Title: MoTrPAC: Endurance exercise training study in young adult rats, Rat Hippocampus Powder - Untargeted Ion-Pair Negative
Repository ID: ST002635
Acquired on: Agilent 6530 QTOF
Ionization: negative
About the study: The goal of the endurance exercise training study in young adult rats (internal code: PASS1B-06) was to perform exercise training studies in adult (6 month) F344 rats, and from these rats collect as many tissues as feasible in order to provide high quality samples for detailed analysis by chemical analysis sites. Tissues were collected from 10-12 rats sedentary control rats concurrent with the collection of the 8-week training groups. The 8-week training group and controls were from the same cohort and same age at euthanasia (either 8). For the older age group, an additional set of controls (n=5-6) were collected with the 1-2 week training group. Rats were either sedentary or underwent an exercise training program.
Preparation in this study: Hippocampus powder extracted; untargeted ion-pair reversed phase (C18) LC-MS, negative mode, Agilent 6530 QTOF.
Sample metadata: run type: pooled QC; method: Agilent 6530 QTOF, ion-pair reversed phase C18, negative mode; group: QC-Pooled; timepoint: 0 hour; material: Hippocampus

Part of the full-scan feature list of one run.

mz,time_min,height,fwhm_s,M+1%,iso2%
738.033,13.88,1.2e3,11,-,-
636.011,13.88,1.1e3,16,-,-
698.034,13.88,9.9e2,14,-,-
896.064,13.88,9.0e2,8,-,-
843.070,13.90,1.4e3,8,-,-
985.019,13.90,1.2e3,13,-,-
826.039,13.90,1.2e3,20,-,-
703.021,13.90,1.2e3,6,-,-
796.055,13.90,1.1e3,9,-,-
819.054,13.90,1.1e3,9,-,-
831.056,13.90,1.1e3,7,-,-
888.062,13.90,1.1e3,18,-,-
758.043,13.90,1.0e3,8,-,-
760.040,13.90,9.5e2,9,-,-
868.063,13.92,2.5e3,53,-,-
705.023,13.92,1.5e3,14,-,-
754.046,13.92,1.2e3,21,-,-
850.070,13.92,1.2e3,11,-,-
722.036,13.92,1.2e3,11,-,-
890.060,13.92,1.2e3,9,-,-
876.055,13.92,1.1e3,9,-,-
761.030,13.93,1.7e3,5,-,-
751.041,13.93,1.6e3,11,-,-
1115.052,13.93,1.3e3,24,-,-
717.033,13.93,1.3e3,5,-,-
794.039,13.93,1.2e3,10,-,-
840.046,13.93,1.1e3,12,-,-
726.033,13.93,1.1e3,11,-,-
854.058,13.93,1.0e3,10,-,-
718.028,13.93,1.0e3,5,-,-
725.026,13.93,1.0e3,11,-,-
675.023,13.93,9.5e2,8,-,-
739.031,13.93,9.3e2,15,-,-
1079.052,13.95,1.2e3,11,-,-
824.063,13.95,1.1e3,8,-,-
845.054,13.95,9.8e2,5,-,-
934.061,13.95,8.8e2,7,-,-
411.250,13.97,2.3e3,7,-,-
468.283,13.97,1.5e3,11,-,-
994.074,13.97,1.1e3,10,-,-
473.219,13.98,3.7e3,27,42,-
862.056,13.98,1.3e3,12,-,-
822.046,13.98,1.3e3,8,-,-
405.302,13.98,9.2e2,9,-,-
903.037,13.98,9.2e2,15,-,-
732.039,13.98,9.1e2,6,-,-
1000.098,13.98,8.9e2,9,-,-
1099.054,14.00,1.5e3,12,-,-
695.025,14.00,9.7e2,8,-,-
741.807,14.02,3.7e3,66,-,-
1003.043,14.02,1.6e3,9,-,-
1135.061,14.02,1.3e3,13,-,-
1127.049,14.02,1.3e3,8,-,-
783.029,14.02,1.3e3,7,-,-
1117.053,14.02,1.3e3,16,-,-
1161.048,14.02,1.2e3,9,-,-
1159.053,14.02,1.2e3,16,-,-
854.047,14.02,1.1e3,13,-,-
1071.056,14.02,1.1e3,11,-,-
100.934,14.02,1.0e3,14,-,-
909.070,14.02,1.0e3,9,-,-
401.337,14.02,9.9e2,6,-,-
939.033,14.02,9.8e2,8,-,-
979.040,14.02,9.5e2,19,-,-
953.046,14.03,2.4e3,50,-,-
1195.051,14.03,1.5e3,12,-,-
1047.038,14.03,1.3e3,6,-,-
1185.051,14.03,1.2e3,11,-,-
744.031,14.03,1.2e3,9,-,-
1029.037,14.03,1.2e3,8,-,-
1043.037,14.03,1.0e3,9,-,-
1022.047,14.03,9.6e2,10,-,-
1171.059,14.05,1.6e3,23,-,-
1185.064,14.05,1.5e3,11,-,-
989.046,14.05,1.2e3,20,-,-
143.991,14.05,1.2e3,29,-,-
1057.042,14.05,1.2e3,10,-,-
115.920,14.05,1.2e3,4,-,-
853.033,14.05,9.6e2,6,-,-
848.055,14.05,9.5e2,5,-,-
955.973,14.07,1.7e3,26,-,-
1111.055,14.07,1.4e3,16,70,-
1055.050,14.07,1.4e3,13,-,-
1035.041,14.07,1.4e3,10,-,-
1086.060,14.07,1.3e3,15,-,-
1009.042,14.07,1.2e3,14,-,-
407.265,14.07,1.2e3,21,-,-
941.040,14.07,9.1e2,15,-,-
1028.050,14.07,8.8e2,15,-,-
1173.066,14.08,1.7e3,16,-,-
1169.057,14.08,1.5e3,14,-,-
954.044,14.08,1.4e3,13,72,-
1135.046,14.08,1.4e3,8,-,-
1150.055,14.08,9.2e2,11,-,-
977.015,14.10,1.2e3,9,-,-
967.021,14.10,1.0e3,5,-,-
1085.058,14.12,1.8e3,16,-,-
1155.055,14.12,1.6e3,20,-,-
1171.039,14.12,1.5e3,6,-,-
1075.043,14.12,1.5e3,26,-,-
